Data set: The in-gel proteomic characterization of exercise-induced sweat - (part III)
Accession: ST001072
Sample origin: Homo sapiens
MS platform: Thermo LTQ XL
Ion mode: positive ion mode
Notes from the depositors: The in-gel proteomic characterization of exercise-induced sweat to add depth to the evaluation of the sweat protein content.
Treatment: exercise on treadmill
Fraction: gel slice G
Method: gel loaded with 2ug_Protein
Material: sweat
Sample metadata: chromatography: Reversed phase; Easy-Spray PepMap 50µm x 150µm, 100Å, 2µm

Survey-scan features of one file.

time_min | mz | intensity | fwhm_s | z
25.76 | 588.095 | 6.4e4 | 68 | 1
25.76 | 862.429 | 6.3e4 | 30 | -
25.76 | 1037.488 | 4.9e4 | 30 | 3
25.76 | 617.018 | 4.5e4 | 83 | -
25.89 | 507.260 | 6.6e5 | 30 | 2
25.89 | 671.345 | 5.5e4 | 30 | -
26.01 | 728.366 | 7.4e5 | 37 | 1
26.01 | 827.435 | 3.3e5 | 37 | 1
26.01 | 1013.513 | 3.2e5 | 30 | 1
26.01 | 443.234 | 2.2e5 | 30 | -
26.01 | 556.318 | 1.2e5 | 30 | -
26.01 | 916.421 | 1.1e5 | 22 | 2
26.01 | 498.746 | 8.3e4 | 30 | -
26.01 | 1021.189 | 7.1e4 | 30 | -
26.01 | 426.208 | 6.1e4 | 30 | -
26.01 | 1021.438 | 5.1e4 | 30 | -
26.13 | 401.032 | 1.5e5 | 158 | 1
26.26 | 423.013 | 1.8e5 | 129 | -
26.26 | 688.385 | 1.0e5 | 37 | -
26.38 | 829.383 | 6.4e4 | 38 | 2
26.63 | 597.812 | 1.6e5 | 23 | 2
26.63 | 597.562 | 1.3e5 | 23 | 2
26.63 | 785.872 | 6.1e4 | 45 | 2
26.76 | 587.546 | 7.0e4 | 46 | 2
26.76 | 587.295 | 5.6e4 | 38 | 2
27.14 | 1164.011 | 6.6e4 | 39 | -
27.27 | 643.812 | 5.4e4 | 24 | -
27.40 | 369.984 | 5.7e4 | 176 | -
27.40 | 511.819 | 5.5e4 | 24 | 2
27.40 | 1001.457 | 5.0e4 | 24 | -
27.53 | 507.751 | 2.9e5 | 39 | 2
27.53 | 729.350 | 2.8e5 | 39 | 1
27.53 | 1014.496 | 1.7e5 | 39 | 1
27.53 | 828.416 | 1.1e5 | 39 | 1
27.53 | 444.219 | 9.6e4 | 39 | -
27.53 | 533.275 | 9.6e4 | 31 | 2
27.53 | 1065.544 | 7.0e4 | 24 | -
27.53 | 433.217 | 5.4e4 | 24 | -
27.53 | 557.303 | 4.9e4 | 47 | -
27.66 | 368.008 | 1.6e5 | 184 | 1
